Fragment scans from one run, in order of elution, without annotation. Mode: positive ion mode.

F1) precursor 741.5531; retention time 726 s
mz_values = [130.9926,147.0683,226.2150,226.9555,227.2223,237.2122,249.2613,265.9633,273.1682,283.1694,320.8556,335.1797,339.2952,401.9380,433.2426,452.4108,463.1548,524.6016,537.9108,542.4055,605.3904,607.3977,608.3992,609.4127,632.4435,638.3836,678.4623,679.4754,701.6085,707.4937,738.5263,738.6421,739.4920,739.5793,739.9904,741.5501]
intensity_values = [0.02,0.02,0.03,0.03,0.04,0.02,0.02,0.03,0.02,0.02,0.02,0.02,0.02,0.02,0.02,0.02,0.02,0.02,0.02,0.02,0.02,0.03,0.03,0.03,0.02,0.02,0.02,0.02,0.02,0.02,0.02,0.03,0.17,0.03,0.17,1.00]

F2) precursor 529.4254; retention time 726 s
mz_values = [108.0792,109.1017,175.1433,199.0977,226.9509,236.2140,253.1507,275.2148,331.1654,349.1765,351.1691,362.9287,392.9284,445.2137,447.8970,458.9368,474.4017,484.2625,488.2739,488.4850,489.4973,509.4055,509.4953,515.7590,525.1715,526.2914,526.4744,526.5535,526.5984,526.8376,527.2306,527.2891,527.4088,529.4218]
intensity_values = [0.05,0.05,0.04,0.06,0.10,0.04,0.04,0.05,0.04,0.04,0.04,0.05,0.04,0.05,0.04,0.04,0.04,0.04,0.05,0.04,0.04,0.04,0.04,0.04,0.05,0.13,0.05,0.08,0.08,0.04,0.04,0.08,0.07,1.00]

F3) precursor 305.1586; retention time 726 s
mz_values = [107.0718,179.9379,187.0307,203.1083,217.1656,260.0402,285.1690,303.1057,303.1376,305.1567]
intensity_values = [0.03,0.03,0.03,0.03,0.03,0.03,0.03,0.05,0.12,1.00]

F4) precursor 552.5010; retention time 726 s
mz_values = [133.0852,158.9648,178.1138,217.1967,223.1694,226.2483,235.2086,237.2122,254.2792,265.7975,269.3036,273.0596,298.3312,302.1004,329.3135,420.8873,425.3005,433.7440,450.5081,464.5229,469.9299,481.2566,481.3106,483.1944,492.5422,493.5552,494.5509,503.2499,508.5512,509.5534,512.4106,540.2106,549.3201,549.3525,550.6282,552.5015]
intensity_values = [0.13,0.15,0.14,0.15,0.14,0.15,0.18,0.15,0.14,0.15,0.14,0.15,0.14,0.15,0.18,0.15,0.15,0.13,0.14,0.27,0.14,0.35,0.17,0.16,0.56,0.20,0.15,0.16,0.23,0.20,0.19,0.19,0.14,0.15,0.75,1.00]

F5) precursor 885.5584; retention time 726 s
mz_values = [122.0965,158.9623,187.0361,218.1082,226.9494,251.2038,296.3338,309.2372,362.9296,389.8571,396.9078,405.9753,455.2986,459.2268,485.3362,494.5626,522.5916,546.3573,575.2710,598.4469,606.4045,607.4103,620.4232,627.3834,647.4623,678.4641,683.4656,749.4922,815.5049,825.5475,851.7197,881.7995,882.6651,883.6577,883.7025,885.5497]
intensity_values = [0.07,0.08,0.07,0.08,0.12,0.08,0.08,0.08,0.15,0.10,0.07,0.08,0.08,0.08,0.08,0.09,0.07,0.07,0.07,0.08,0.08,0.07,0.10,0.08,0.07,0.14,0.08,0.09,0.11,0.12,0.07,0.11,0.16,0.11,0.08,1.00]

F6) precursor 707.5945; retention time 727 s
mz_values = [158.9644,173.0770,201.0763,214.1342,254.2470,379.1795,389.1334,402.3452,430.9123,439.1961,469.9224,479.3901,495.2642,496.2670,508.4388,529.3519,539.2752,551.3272,552.3230,552.8416,557.4875,557.5150,607.3853,621.4270,637.4020,638.4081,644.4176,663.4514,664.4526,665.4545,704.4584,704.5504,705.3821,705.4717,705.5556,707.5897]
intensity_values = [0.01,0.01,0.01,0.01,0.01,0.01,0.01,0.01,0.01,0.02,0.01,0.01,0.03,0.02,0.01,0.01,0.01,0.02,0.01,0.01,0.01,0.01,0.01,0.01,0.01,0.01,0.01,0.01,0.01,0.01,0.01,0.01,0.01,0.01,0.01,1.00]

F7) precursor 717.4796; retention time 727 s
mz_values = [221.0598,226.9581,227.1973,228.2068,261.1094,309.2739,322.8436,427.2678,430.9177,439.2358,451.4156,522.5970,523.5978,535.5305,535.5932,583.4759,635.3834,646.4634,648.4047,651.4272,678.4683,682.4482,682.9606,683.1153,683.4254,683.9561,686.6207,691.5370,714.4365,714.9969,715.0480,715.4150,715.4766,715.5469,715.6450,717.4760]
intensity_values = [0.05,0.07,0.07,0.05,0.06,0.16,0.05,0.05,0.05,0.05,0.05,0.08,0.09,0.05,0.05,0.06,0.06,0.05,0.05,0.07,0.06,0.14,0.15,0.05,0.08,0.10,0.05,0.07,0.06,0.11,0.07,0.18,0.08,0.07,0.05,1.00]

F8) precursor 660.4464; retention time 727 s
mz_values = [122.0939,158.9611,227.2025,255.2308,268.9471,283.2651,327.2176,376.2155,409.1968,427.3583,438.2288,495.2461,495.2829,519.4117,590.5645,593.3761,594.3824,594.4304,620.4252,621.4084,622.4182,623.4128,625.8865,657.3710,657.4404,657.4882,657.5413,657.9644,658.0513,658.3740,658.4415,658.5486,660.4407]
intensity_values = [0.05,0.03,0.04,0.05,0.03,0.06,0.03,0.03,0.03,0.03,0.03,0.04,0.03,0.03,0.03,0.06,0.03,0.03,0.07,0.06,0.09,0.02,0.03,0.15,0.06,0.03,0.02,0.10,0.03,0.07,0.06,0.05,1.00]

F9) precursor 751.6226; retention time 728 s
mz_values = [217.1034,751.6163]
intensity_values = [0.01,1.00]

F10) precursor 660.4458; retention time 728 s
mz_values = [122.0982,136.0584,226.9636,227.2023,256.2372,340.1744,373.2216,438.2180,523.2603,551.3250,566.9691,569.6071,572.3798,578.9314,593.3763,619.4128,620.4280,621.4141,622.4194,624.5080,628.8527,649.9490,657.3667,657.9667,658.3669,658.4525,660.4380]
intensity_values = [0.02,0.02,0.02,0.04,0.02,0.02,0.02,0.02,0.02,0.02,0.02,0.02,0.02,0.02,0.05,0.03,0.15,0.06,0.05,0.03,0.02,0.03,0.08,0.09,0.06,0.07,1.00]

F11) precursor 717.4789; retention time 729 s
mz_values = [138.0997,165.0131,227.2031,227.9541,279.2368,283.2588,283.9761,310.2870,349.1976,392.8323,493.2501,494.5549,498.9044,543.3218,608.4037,623.5534,646.3818,648.4291,650.4195,651.4152,653.4352,674.9410,676.5087,682.4542,682.9504,698.3992,699.3884,713.4363,713.4992,714.5187,715.4107,715.4984,715.6446,715.9619,717.4740]
intensity_values = [0.13,0.10,0.10,0.10,0.09,0.10,0.11,0.11,0.10,0.10,0.10,0.09,0.11,0.11,0.10,0.10,0.10,0.10,0.16,0.23,0.17,0.09,0.10,0.12,0.10,0.10,0.10,0.13,0.10,0.11,0.47,0.09,0.12,0.10,1.00]

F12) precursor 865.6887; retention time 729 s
mz_values = [134.0715,158.9618,201.1610,305.1617,362.9388,363.2043,363.9291,388.8347,416.3048,435.4229,479.9389,490.3502,491.6821,522.6070,537.9305,570.3293,593.3876,596.8878,620.4125,621.4171,634.9012,658.4656,664.4532,665.4511,692.4944,727.4235,795.6268,798.5093,799.5501,800.4412,834.0527,861.0123,861.7136,862.5679,862.7084,865.6794]
intensity_values = [0.04,0.04,0.05,0.04,0.06,0.04,0.04,0.04,0.04,0.04,0.05,0.04,0.04,0.04,0.04,0.05,0.06,0.04,0.05,0.06,0.04,0.04,0.10,0.11,0.04,0.05,0.08,0.04,0.05,0.04,0.05,0.04,0.06,0.06,0.04,1.00]

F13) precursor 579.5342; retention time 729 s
mz_values = [226.9576,253.2227,254.2784,268.3074,282.3177,284.2881,299.3038,308.3268,327.1597,338.3671,352.2429,441.3092,462.4810,481.5229,492.5454,493.5463,494.4974,495.9679,507.4425,517.5532,520.3643,535.4407,536.5734,537.5781,541.3168,553.2950,560.3020,572.3655,576.4059,576.5028,576.5955,576.9075,577.3973,577.4504,577.5135,579.5295]
intensity_values = [0.05,0.09,0.18,0.06,0.07,0.06,0.05,0.06,0.06,0.07,0.08,0.10,0.07,0.05,0.14,0.07,0.05,0.05,0.06,0.06,0.06,0.05,0.16,0.14,0.06,0.05,0.05,0.06,0.20,0.10,0.07,0.06,0.14,0.07,0.12,1.00]

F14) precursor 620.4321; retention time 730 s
mz_values = [142.9397,184.1074,187.0764,199.0552,201.0762,256.2628,262.2619,265.2421,266.2706,269.1036,287.1921,353.0952,362.9428,379.1884,379.8258,381.1768,405.3007,465.4392,473.2089,485.3654,488.8004,535.3167,543.3314,551.9759,561.5326,573.5092,600.3942,617.3465,617.4582,618.4188,618.5056,618.5666,618.8878,620.4276]
intensity_values = [0.05,0.04,0.05,0.06,0.06,0.05,0.04,0.05,0.05,0.04,0.04,0.04,0.06,0.31,0.04,0.05,0.06,0.04,0.06,0.04,0.06,0.05,0.04,0.04,0.04,0.04,0.05,0.05,0.05,0.10,0.05,0.05,0.04,1.00]

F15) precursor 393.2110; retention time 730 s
mz_values = [120.9880,149.0246,158.9092,158.9606,191.0555,226.9472,235.0920,249.2511,309.0858,335.1094,347.2072,360.1537,390.2687,391.1912,391.2820,391.3208,393.2081]
intensity_values = [0.09,0.05,0.05,0.06,0.06,0.13,0.05,0.06,0.05,0.06,0.05,0.06,0.05,0.10,0.05,0.05,1.00]

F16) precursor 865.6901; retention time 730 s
mz_values = [125.1098,164.9212,202.0737,226.9478,230.9933,261.1302,265.9622,310.3187,311.2660,311.3187,326.2389,353.1625,396.2561,425.3444,522.5925,566.8914,592.8511,593.3728,608.3844,620.4265,622.4261,640.4200,661.4315,664.4581,683.3856,704.9210,799.8488,800.4420,801.3017,821.4670,861.5555,862.5641,862.6862,863.5961,863.7067,865.6811]
intensity_values = [0.06,0.05,0.06,0.14,0.06,0.05,0.06,0.06,0.06,0.06,0.07,0.06,0.06,0.05,0.05,0.07,0.06,0.06,0.05,0.13,0.08,0.07,0.06,0.06,0.05,0.05,0.05,0.09,0.06,0.06,0.10,0.06,0.08,0.07,0.09,1.00]

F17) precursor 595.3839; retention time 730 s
mz_values = [148.9347,158.9644,183.0988,188.0602,217.1014,219.0373,226.9531,229.0705,229.1036,244.1339,252.8841,268.2684,273.1871,275.0852,279.1072,282.3153,315.1653,365.1735,366.1669,368.2057,395.1120,480.8552,525.2913,525.5030,526.2911,531.5014,542.2787,550.5928,554.7147,559.4122,559.8266,592.3822,592.8881,593.3762,593.5024,595.3794]
intensity_values = [0.05,0.06,0.07,0.05,0.06,0.05,0.14,0.05,0.06,0.08,0.05,0.05,0.08,0.05,0.05,0.05,0.06,0.08,0.08,0.06,0.05,0.06,0.16,0.05,0.09,0.06,0.05,0.07,0.06,0.08,0.05,0.07,0.05,0.35,0.09,1.00]

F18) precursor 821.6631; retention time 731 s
mz_values = [162.1191,226.2224,227.1976,232.1412,237.1042,265.9598,275.1116,322.2787,351.1681,430.9328,451.4119,452.5410,483.2674,496.4425,524.6136,550.4993,553.4122,568.3812,585.2847,620.4261,621.4094,622.4093,640.8381,683.8643,689.3994,734.8289,751.6116,752.6171,753.6212,757.4072,758.4745,817.5586,817.6436,818.5189,819.5350,821.6585]
intensity_values = [0.04,0.04,0.04,0.03,0.04,0.04,0.04,0.04,0.03,0.07,0.04,0.03,0.04,0.04,0.03,0.03,0.03,0.03,0.04,0.10,0.06,0.05,0.03,0.03,0.04,0.03,0.11,0.10,0.06,0.05,0.04,0.04,0.03,0.05,0.08,1.00]

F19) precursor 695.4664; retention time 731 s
mz_values = [133.1074,204.0926,217.1028,227.2001,309.2756,309.3369,311.2929,386.1502,411.2514,440.2194,451.4218,522.6064,527.4241,623.4156,624.0143,624.4148,631.6393,648.4973,654.4154,660.9379,661.9468,691.5767,691.7842,692.4503,692.7325,692.7851,692.9745,693.4780,693.5623,693.6526,695.4620]
intensity_values = [0.03,0.03,0.03,0.09,0.03,0.02,0.03,0.02,0.03,0.03,0.06,0.02,0.02,0.04,0.03,0.03,0.03,0.03,0.04,0.05,0.05,0.03,0.06,0.04,0.03,0.04,0.08,0.12,0.06,0.03,1.00]

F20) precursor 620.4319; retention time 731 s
mz_values = [127.9369,143.0048,162.9458,204.1097,228.0919,264.2245,287.1336,287.1911,310.3108,311.2782,334.2347,379.1860,380.1927,380.2399,396.2036,439.2011,454.0441,486.9747,492.5597,525.4788,533.3186,535.5041,555.4401,578.6669,588.8323,591.6320,602.4202,603.4249,604.4459,606.6609,607.5682,617.3677,618.3733,618.4241,618.5118,620.4274]
intensity_values = [0.04,0.04,0.05,0.04,0.05,0.05,0.04,0.07,0.04,0.06,0.08,0.32,0.08,0.05,0.04,0.05,0.04,0.04,0.04,0.05,0.05,0.04,0.04,0.05,0.04,0.04,0.05,0.04,0.11,0.04,0.05,0.07,0.04,0.05,0.07,1.00]

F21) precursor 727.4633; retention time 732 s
mz_values = [119.0841,122.0945,199.0994,226.2147,254.2483,282.2755,283.2777,295.1821,310.3087,379.1889,401.3347,419.3540,429.3658,457.3994,475.4068,485.4261,535.5143,536.5127,593.3693,659.4197,663.4513,663.5813,664.4531,685.4329,685.6029,686.4326,686.6032,687.4396,691.3726,695.9537,723.5667,724.5811,725.4398,725.5919,725.6829,727.4611]
intensity_values = [0.08,0.15,0.08,0.22,0.25,0.33,0.11,0.16,0.33,0.15,0.13,0.08,0.10,0.09,0.08,0.09,0.64,0.32,0.09,0.11,0.08,0.08,0.21,0.44,0.97,0.45,0.22,0.10,0.08,0.16,0.16,0.11,0.11,0.08,0.16,1.00]

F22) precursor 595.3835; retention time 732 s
mz_values = [90.9748,179.0596,219.1369,226.9538,231.0804,254.2906,268.2971,282.3106,301.1343,325.9829,339.2603,352.1749,365.1367,418.2921,418.8622,430.9136,441.2849,444.2416,467.2346,475.6743,492.5404,500.4670,508.5719,511.1830,525.2831,526.2905,529.2861,547.2674,548.4171,548.5616,551.5987,555.4736,558.5449,591.9951,593.3812,595.3810]
intensity_values = [0.06,0.06,0.06,0.06,0.05,0.05,0.06,0.10,0.07,0.06,0.06,0.06,0.06,0.07,0.06,0.06,0.06,0.05,0.06,0.06,0.08,0.06,0.05,0.06,0.17,0.17,0.06,0.06,0.08,0.05,0.05,0.12,0.06,0.05,0.15,1.00]

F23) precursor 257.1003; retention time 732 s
mz_values = [129.0017,174.0851,215.0578,239.1429,240.0733,240.2646,255.1769,257.0980]
intensity_values = [0.09,0.08,0.06,0.07,0.07,0.11,0.07,1.00]

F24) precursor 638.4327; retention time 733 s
mz_values = [226.2170,226.9494,227.1961,228.1975,229.1962,254.2527,255.2262,282.3127,283.2599,284.2605,308.2595,362.9215,363.9291,379.1893,430.9129,498.9008,507.2977,569.3149,570.3075,579.5381,592.6002,601.8806,606.8665,618.6065,634.4255,635.4366,635.9468,636.2040,636.3741,636.4503,636.5630,638.4252]
intensity_values = [0.02,0.03,0.03,0.02,0.02,0.02,0.02,0.02,0.03,0.01,0.01,0.03,0.02,0.02,0.04,0.02,0.01,0.03,0.02,0.02,0.02,0.02,0.02,0.02,0.02,0.06,0.05,0.02,0.01,0.11,0.02,1.00]

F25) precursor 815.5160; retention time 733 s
mz_values = [163.0728,175.1501,217.0587,252.2601,254.9510,257.1293,273.1698,308.2875,331.2683,333.2201,353.2683,393.2061,508.3876,535.2618,556.2198,562.5452,586.4389,589.4777,607.4077,608.4080,638.4098,678.4737,715.4659,738.5647,751.6089,752.6402,753.5632,811.4563,812.0450,812.4576,812.5140,812.6931,813.1854,813.4659,813.8325,815.5068]
intensity_values = [0.09,0.09,0.10,0.10,0.10,0.09,0.09,0.10,0.10,0.10,0.17,0.09,0.09,0.16,0.10,0.10,0.09,0.11,0.09,0.10,0.10,0.11,0.10,0.09,0.10,0.14,0.09,0.25,0.16,0.18,0.15,0.17,0.10,0.24,0.10,1.00]

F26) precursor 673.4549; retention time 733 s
mz_values = [200.9542,217.1555,243.1483,265.9605,294.1331,309.2107,310.2896,336.9325,348.2378,370.9171,457.2939,482.3212,511.5652,555.3834,607.3904,608.3953,609.4874,626.5073,636.4686,638.4276,638.9202,639.4304,639.9211,641.6675,642.4039,669.2531,669.3960,670.4004,670.5520,670.9658,671.3911,671.4969,671.7356,673.4456]
intensity_values = [0.05,0.04,0.05,0.06,0.04,0.06,0.05,0.05,0.04,0.05,0.05,0.04,0.05,0.05,0.13,0.05,0.04,0.05,0.04,0.22,0.11,0.14,0.05,0.05,0.07,0.08,0.05,0.05,0.05,0.14,0.15,0.04,0.05,1.00]

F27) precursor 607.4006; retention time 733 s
mz_values = [222.0929,254.2773,258.2796,263.1030,265.9610,267.9612,282.3133,333.9321,338.3552,340.3387,353.2661,357.2237,363.9357,365.1693,367.1664,379.1839,401.9330,431.0429,463.5161,470.9198,473.1294,530.4494,538.5940,547.5781,551.8338,566.5364,567.4605,574.4753,576.3658,581.4083,598.4236,604.4321,604.5416,605.4138,605.5042,607.3937]
intensity_values = [0.09,0.12,0.10,0.13,0.14,0.09,0.32,0.09,0.10,0.11,0.09,0.09,0.09,0.22,0.09,0.33,0.09,0.09,0.09,0.11,0.13,0.09,0.09,0.10,0.10,0.09,0.09,0.09,0.11,0.12,0.09,0.13,0.13,0.46,0.10,1.00]

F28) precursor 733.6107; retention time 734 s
mz_values = [133.0846,134.1152,136.1094,158.9579,173.0768,226.2167,226.9502,244.1523,254.2478,265.9587,280.8320,284.2831,329.2509,333.2027,361.2874,381.3902,430.9111,460.0016,504.4474,535.5151,536.5175,631.3253,636.8935,663.8388,664.4553,665.4555,666.4366,667.3561,685.6100,686.6089,697.3893,729.6400,730.9905,731.4213,731.6321,733.6036]
intensity_values = [0.01,0.01,0.02,0.02,0.03,0.03,0.03,0.02,0.01,0.01,0.01,0.01,0.01,0.01,0.02,0.02,0.02,0.02,0.02,0.02,0.03,0.01,0.01,0.02,0.06,0.04,0.02,0.02,0.05,0.05,0.02,0.03,0.02,0.03,0.02,1.00]

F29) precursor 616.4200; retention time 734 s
mz_values = [158.9692,173.0758,227.1957,255.2275,256.2275,267.1577,270.7285,282.2914,327.2820,353.1622,379.1907,381.2619,436.2370,515.3276,537.5657,547.4955,554.3955,559.2516,594.6285,613.3370,613.4297,613.8698,613.9150,614.3373,614.4394,614.5970,616.4144]
intensity_values = [0.04,0.04,0.06,0.04,0.04,0.05,0.04,0.04,0.04,0.04,0.07,0.04,0.04,0.04,0.04,0.04,0.05,0.04,0.04,0.33,0.05,0.04,0.08,0.06,0.07,0.04,1.00]

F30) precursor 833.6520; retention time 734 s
mz_values = [155.1059,158.9115,158.9588,173.0784,192.1076,218.2102,226.9512,227.2214,253.8786,282.0374,405.3524,430.9110,458.2361,498.9050,507.3078,519.1434,566.8818,568.2823,581.2357,583.2499,591.4297,635.4828,658.4500,664.4440,701.4265,702.8491,714.9323,720.2799,751.9650,830.4435,830.5251,830.9857,831.4854,831.6188,831.6954,833.6435]
intensity_values = [0.06,0.06,0.06,0.10,0.06,0.08,0.13,0.06,0.06,0.06,0.06,0.09,0.06,0.06,0.07,0.06,0.08,0.06,0.12,0.12,0.06,0.07,0.07,0.08,0.06,0.11,0.06,0.05,0.07,0.06,0.09,0.07,0.06,0.06,0.07,1.00]

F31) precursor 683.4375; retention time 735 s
mz_values = [147.0701,158.9617,185.0753,213.1071,226.2213,226.9455,267.9944,282.2855,298.1238,300.9622,310.3040,359.3002,397.2984,401.2116,402.2927,407.2258,413.2079,465.5118,495.2738,497.2763,535.5169,536.5295,552.5460,607.3953,613.3331,620.4250,635.3373,637.6622,639.4124,639.5146,641.5692,649.4465,680.9365,681.3707,681.4537,683.4308]
intensity_values = [0.06,0.06,0.06,0.05,0.06,0.09,0.05,0.13,0.05,0.05,0.08,0.06,0.05,0.07,0.05,0.06,0.06,0.05,0.09,0.05,0.08,0.09,0.05,0.05,0.09,0.11,0.05,0.07,0.06,0.05,0.07,0.07,0.07,0.08,0.11,1.00]

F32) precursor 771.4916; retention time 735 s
mz_values = [108.0809,131.9322,153.0504,158.9637,201.1635,217.1003,226.2158,226.9498,227.1224,254.9770,255.2299,264.1959,338.1070,362.9266,379.7439,492.3982,498.8975,502.4868,523.2828,566.8802,573.3370,607.4024,634.4371,637.4091,638.3937,639.3941,664.4363,687.4178,702.8663,705.4489,729.6274,739.2319,754.8057,768.6022,768.7057,771.4832]
intensity_values = [0.07,0.07,0.07,0.16,0.07,0.07,0.07,0.33,0.06,0.08,0.07,0.07,0.07,0.07,0.08,0.06,0.08,0.06,0.07,0.10,0.07,0.12,0.09,0.08,0.06,0.09,0.06,0.08,0.09,0.06,0.08,0.08,0.07,0.10,0.09,1.00]

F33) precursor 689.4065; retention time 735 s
mz_values = [145.9641,158.9667,226.2121,226.9489,254.2500,265.9474,270.9840,277.2215,287.1868,297.1555,379.1856,420.8857,423.4211,438.2513,464.2502,494.5635,498.9196,515.8971,535.5148,554.8830,613.4507,619.3896,620.4232,621.4105,622.4174,623.4286,624.4106,624.5326,641.5836,652.4427,685.4282,686.4383,686.5903,686.9379,687.3680,687.4499]
intensity_values = [0.09,0.09,0.14,0.09,0.13,0.08,0.07,0.07,0.09,0.07,0.20,0.08,0.08,0.07,0.10,0.08,0.08,0.07,0.07,0.09,0.08,0.11,0.44,1.00,0.33,0.14,0.08,0.08,0.09,0.08,0.16,0.26,0.08,0.07,0.07,0.19]

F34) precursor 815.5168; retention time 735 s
mz_values = [149.0244,150.1253,172.9842,226.2175,226.9464,270.9840,310.3113,329.9591,353.2639,365.2438,392.2880,423.2163,489.3129,503.3349,523.6079,536.2560,536.4403,537.2796,553.9832,557.2390,566.8931,583.2445,589.4827,607.4020,608.3920,620.4338,651.8936,678.4851,681.4196,811.4543,811.6653,812.4631,812.6237,813.4567,813.6495,815.5068]
intensity_values = [0.08,0.11,0.07,0.06,0.06,0.07,0.08,0.08,0.07,0.06,0.07,0.06,0.06,0.06,0.10,0.06,0.07,0.06,0.07,0.08,0.06,0.10,0.11,0.09,0.09,0.11,0.07,0.13,0.09,0.18,0.09,0.18,0.09,0.25,0.14,1.00]

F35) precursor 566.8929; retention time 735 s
mz_values = [158.9617,189.1590,225.9691,226.9491,273.0882,282.3100,284.2880,294.9418,298.0207,361.3252,362.9219,372.0727,430.9117,431.9224,441.3034,443.1104,453.2055,478.5357,481.5708,483.1925,506.5550,520.5808,529.0031,535.3346,536.5626,540.1391,548.5625,548.7537,563.3682,564.3170,564.3730,564.5985,564.8194,565.2248,565.3322,565.3840]
intensity_values = [0.48,0.16,0.13,0.87,0.13,0.13,0.26,0.14,0.14,0.16,1.00,0.17,0.42,0.15,0.18,0.14,0.17,0.14,0.17,0.21,0.13,0.39,0.16,0.15,0.15,0.18,0.16,0.13,0.14,0.13,0.24,0.13,0.18,0.27,0.26,0.25]

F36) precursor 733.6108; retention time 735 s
mz_values = [164.9180,173.0780,226.9476,254.2478,310.3071,430.9088,535.5126,566.8823,664.4517,665.4545,666.4513,685.6109,729.4642,730.0134,730.5875,730.6346,730.9885,731.4158,731.4900,731.6451,731.9871,733.6053]
intensity_values = [0.01,0.01,0.01,0.01,0.01,0.03,0.01,0.01,0.02,0.01,0.01,0.01,0.01,0.01,0.01,0.01,0.01,0.01,0.01,0.01,0.01,1.00]

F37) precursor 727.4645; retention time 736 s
mz_values = [142.9361,164.9161,224.0288,225.2189,226.9527,254.2595,307.2444,342.2959,369.3446,379.1937,381.3477,423.3395,475.3674,483.2917,485.2975,486.3700,522.7963,581.4629,621.4143,658.4557,662.4419,663.4497,664.1368,664.4495,685.3067,685.4325,686.4359,686.6167,687.4360,695.4570,723.4991,723.9724,724.9834,725.4246,725.5074,727.4601]
intensity_values = [0.06,0.06,0.06,0.05,0.11,0.06,0.07,0.06,0.06,0.06,0.06,0.06,0.06,0.10,0.06,0.06,0.06,0.06,0.07,0.08,0.06,0.09,0.06,0.18,0.08,0.35,0.27,0.10,0.13,0.07,0.13,0.12,0.06,0.09,0.12,1.00]

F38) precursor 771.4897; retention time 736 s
mz_values = [108.0797,158.9656,175.0901,226.9495,254.2606,258.8340,282.2750,292.9814,294.9761,362.9274,401.9418,430.9118,431.9373,449.2487,494.5622,498.9012,534.5801,566.8831,588.9739,621.4135,633.3970,634.4517,634.8566,637.4002,638.4178,646.3881,664.4559,707.4902,707.5938,735.4386,768.3800,768.5158,768.6543,769.4755,769.6451,771.4843]
intensity_values = [0.07,0.17,0.07,0.26,0.08,0.07,0.06,0.06,0.08,0.13,0.06,0.16,0.07,0.06,0.10,0.08,0.06,0.07,0.07,0.08,0.07,0.13,0.07,0.10,0.09,0.07,0.07,0.11,0.08,0.07,0.08,0.08,0.08,0.09,0.08,1.00]

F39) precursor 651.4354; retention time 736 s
mz_values = [127.0742,198.1882,200.9520,226.9498,228.2037,243.9504,283.2589,307.3107,349.1643,393.2058,409.1845,468.3549,482.2679,518.3506,557.3428,566.8840,580.5466,581.3381,605.5061,607.3930,608.2911,610.8758,616.4107,616.9198,617.4133,624.1700,637.8990,647.9365,648.4129,648.5399,648.9474,649.3899,649.4597,649.5381,649.6296,651.4327]
intensity_values = [0.04,0.04,0.04,0.06,0.04,0.05,0.05,0.04,0.04,0.06,0.05,0.04,0.05,0.06,0.05,0.05,0.04,0.04,0.05,0.08,0.04,0.05,0.25,0.13,0.09,0.04,0.05,0.06,0.14,0.05,0.11,0.05,0.16,0.10,0.06,1.00]

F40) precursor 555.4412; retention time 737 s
mz_values = [158.9694,226.9470,239.2482,259.2377,285.2522,297.3343,312.2922,321.1436,326.3018,340.3839,345.1594,355.2190,356.2513,366.1806,422.3983,456.8019,463.4148,483.4818,484.2743,485.2471,485.2866,492.4418,493.5461,498.8401,508.5342,511.4545,522.8146,551.2047,551.7656,552.3503,552.6057,553.2982,553.3499,553.4807,553.6094,555.4359]
intensity_values = [0.03,0.02,0.02,0.03,0.03,0.02,0.02,0.03,0.03,0.02,0.02,0.02,0.02,0.02,0.02,0.02,0.02,0.02,0.03,0.02,0.02,0.03,0.03,0.03,0.07,0.03,0.02,0.02,0.02,0.04,0.06,0.05,0.04,0.05,0.05,1.00]

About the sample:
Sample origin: Cyanobacteria
MS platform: maXis
Study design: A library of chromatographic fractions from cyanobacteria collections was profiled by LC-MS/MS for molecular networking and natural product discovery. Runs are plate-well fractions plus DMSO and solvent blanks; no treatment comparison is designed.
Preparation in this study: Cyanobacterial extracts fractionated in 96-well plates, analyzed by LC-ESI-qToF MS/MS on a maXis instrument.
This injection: method: LC-ESI-qToF MS/MS, maXis
Title: Cyanobacteria
